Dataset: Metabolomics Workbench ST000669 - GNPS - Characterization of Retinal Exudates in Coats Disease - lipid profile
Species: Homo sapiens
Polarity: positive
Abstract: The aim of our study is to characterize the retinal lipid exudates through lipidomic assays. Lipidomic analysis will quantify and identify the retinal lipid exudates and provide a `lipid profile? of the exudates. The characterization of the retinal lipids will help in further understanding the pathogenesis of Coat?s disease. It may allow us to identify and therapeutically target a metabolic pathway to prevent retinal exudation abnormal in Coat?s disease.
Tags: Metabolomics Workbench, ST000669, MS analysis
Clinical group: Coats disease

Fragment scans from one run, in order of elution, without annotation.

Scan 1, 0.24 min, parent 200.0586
54.985 -> I=68
56.964 -> I=31
71.949 -> I=36
98.970 -> I=1000
116.980 -> I=36
139.994 -> I=186
158.987 -> I=128
159.024 -> I=80
176.996 -> I=22

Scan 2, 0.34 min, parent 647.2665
299.102 -> I=158
315.133 -> I=1000
331.128 -> I=157
347.159 -> I=158
425.134 -> I=147
443.144 -> I=155
529.206 -> I=228
587.211 -> I=140
615.242 -> I=984
629.222 -> I=734

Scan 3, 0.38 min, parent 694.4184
605.224 -> I=95
639.244 -> I=94
656.237 -> I=237
658.154 -> I=94
658.214 -> I=302
658.244 -> I=112
676.170 -> I=109
677.386 -> I=210
685.902 -> I=278
694.414 -> I=1000

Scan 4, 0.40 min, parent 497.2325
136.940 -> I=176
218.943 -> I=108
234.916 -> I=76
300.944 -> I=40
316.920 -> I=159
332.893 -> I=28
398.924 -> I=40
414.896 -> I=9
495.659 -> I=9
497.233 -> I=1000

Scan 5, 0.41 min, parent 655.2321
136.939 -> I=312
292.875 -> I=388
294.873 -> I=1000
357.103 -> I=429
392.901 -> I=318
405.140 -> I=319
451.147 -> I=761
458.875 -> I=362
474.848 -> I=458
556.852 -> I=735

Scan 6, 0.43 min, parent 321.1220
136.938 -> I=66
138.938 -> I=1000
139.944 -> I=78
140.936 -> I=747
220.941 -> I=439
222.937 -> I=267
222.988 -> I=334
223.083 -> I=56
238.912 -> I=298
277.130 -> I=383

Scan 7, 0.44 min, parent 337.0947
136.940 -> I=201
138.938 -> I=1000
140.937 -> I=202
172.907 -> I=205
236.913 -> I=405
238.914 -> I=668
277.063 -> I=50
292.881 -> I=77
301.213 -> I=52
307.104 -> I=241

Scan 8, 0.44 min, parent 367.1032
104.993 -> I=62
112.896 -> I=32
120.966 -> I=173
136.939 -> I=21
186.995 -> I=142
202.969 -> I=541
268.826 -> I=30
268.998 -> I=142
284.973 -> I=1000
367.104 -> I=591

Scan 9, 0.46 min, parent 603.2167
136.941 -> I=60
234.915 -> I=53
243.015 -> I=40
291.109 -> I=266
317.091 -> I=40
335.097 -> I=63
559.225 -> I=100
583.245 -> I=80
585.253 -> I=41
603.217 -> I=1000

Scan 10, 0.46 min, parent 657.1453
136.939 -> I=45
316.917 -> I=45
332.891 -> I=49
345.040 -> I=92
389.030 -> I=145
394.906 -> I=46
535.088 -> I=78
613.158 -> I=93
621.208 -> I=155
657.145 -> I=1000

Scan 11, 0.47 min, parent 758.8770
218.943 -> I=259
300.945 -> I=382
316.919 -> I=564
398.923 -> I=216
480.925 -> I=581
562.926 -> I=272
578.901 -> I=780
660.902 -> I=284
699.119 -> I=295
758.881 -> I=1000

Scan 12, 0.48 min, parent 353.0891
136.940 -> I=54
172.905 -> I=141
255.077 -> I=53
271.034 -> I=85
271.050 -> I=251
271.086 -> I=46
292.868 -> I=58
293.089 -> I=47
323.078 -> I=194
353.089 -> I=1000

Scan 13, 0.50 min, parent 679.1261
176.875 -> I=133
234.917 -> I=143
316.915 -> I=181
318.916 -> I=222
340.872 -> I=134
425.135 -> I=506
580.889 -> I=182
581.255 -> I=160
619.193 -> I=243
679.126 -> I=1000

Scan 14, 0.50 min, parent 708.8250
136.939 -> I=293
234.918 -> I=690
316.913 -> I=438
332.894 -> I=677
414.898 -> I=468
425.133 -> I=985
512.868 -> I=820
528.848 -> I=288
610.846 -> I=1000
708.830 -> I=962

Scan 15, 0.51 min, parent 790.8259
316.922 -> I=481
332.893 -> I=449
387.177 -> I=634
404.206 -> I=431
496.898 -> I=727
512.874 -> I=612
594.876 -> I=1000
692.850 -> I=490
695.102 -> I=737
731.102 -> I=504

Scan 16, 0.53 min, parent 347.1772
227.116 -> I=47
241.096 -> I=123
249.050 -> I=35
255.112 -> I=123
273.123 -> I=105
283.107 -> I=223
306.095 -> I=80
311.257 -> I=51
315.135 -> I=407
347.182 -> I=1000

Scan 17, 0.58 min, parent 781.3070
425.134 -> I=217
437.190 -> I=25
453.165 -> I=1000
781.308 -> I=139

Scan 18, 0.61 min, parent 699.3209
119.088 -> I=26
226.084 -> I=20
243.112 -> I=179
284.113 -> I=43
285.123 -> I=1000
415.210 -> I=53
453.165 -> I=311
455.162 -> I=23
699.328 -> I=370

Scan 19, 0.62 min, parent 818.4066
119.085 -> I=132
135.080 -> I=29
281.138 -> I=57
387.179 -> I=245
404.205 -> I=165
415.211 -> I=1000
432.237 -> I=545
818.406 -> I=234

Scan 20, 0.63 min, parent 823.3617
409.160 -> I=216
437.192 -> I=1000
453.167 -> I=28
823.366 -> I=302

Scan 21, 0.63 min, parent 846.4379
119.086 -> I=141
135.080 -> I=41
281.138 -> I=86
295.117 -> I=21
397.200 -> I=21
415.209 -> I=1000
432.235 -> I=413
846.437 -> I=160

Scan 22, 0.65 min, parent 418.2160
116.064 -> I=78
119.086 -> I=738
120.090 -> I=419
121.092 -> I=153
134.069 -> I=72
135.077 -> I=35
136.089 -> I=53
137.091 -> I=62
383.313 -> I=59
418.216 -> I=1000

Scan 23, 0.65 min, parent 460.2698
119.086 -> I=558
129.057 -> I=40
135.081 -> I=134
235.179 -> I=38
281.138 -> I=101
389.342 -> I=30
415.207 -> I=568
443.207 -> I=377
443.319 -> I=39
460.267 -> I=1000

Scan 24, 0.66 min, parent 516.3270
102.129 -> I=756
236.185 -> I=51
295.225 -> I=29
355.286 -> I=30
445.340 -> I=123
481.287 -> I=41
481.346 -> I=73
481.369 -> I=27
499.295 -> I=47
516.331 -> I=1000

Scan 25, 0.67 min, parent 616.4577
117.093 -> I=38
175.135 -> I=65
233.175 -> I=63
291.217 -> I=30
407.299 -> I=31
415.238 -> I=30
557.165 -> I=164
599.246 -> I=34
599.432 -> I=242
616.461 -> I=1000

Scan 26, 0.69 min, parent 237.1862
58.068 -> I=37
59.071 -> I=17
86.098 -> I=388
87.101 -> I=360
88.104 -> I=87
98.977 -> I=14
158.995 -> I=8
237.187 -> I=1000

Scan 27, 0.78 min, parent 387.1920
83.051 -> I=44
105.071 -> I=48
175.016 -> I=400
231.080 -> I=60
275.070 -> I=101
313.122 -> I=112
314.123 -> I=354
331.130 -> I=965
370.183 -> I=524
387.190 -> I=1000

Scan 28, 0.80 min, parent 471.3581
86.097 -> I=78
87.100 -> I=34
235.179 -> I=545
236.183 -> I=1000
237.185 -> I=572
471.358 -> I=61

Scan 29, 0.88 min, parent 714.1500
537.116 -> I=35
610.141 -> I=271
654.127 -> I=1000
672.134 -> I=550
714.148 -> I=902

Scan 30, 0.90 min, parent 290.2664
84.083 -> I=40
98.098 -> I=43
99.101 -> I=23
140.144 -> I=998
141.147 -> I=1000
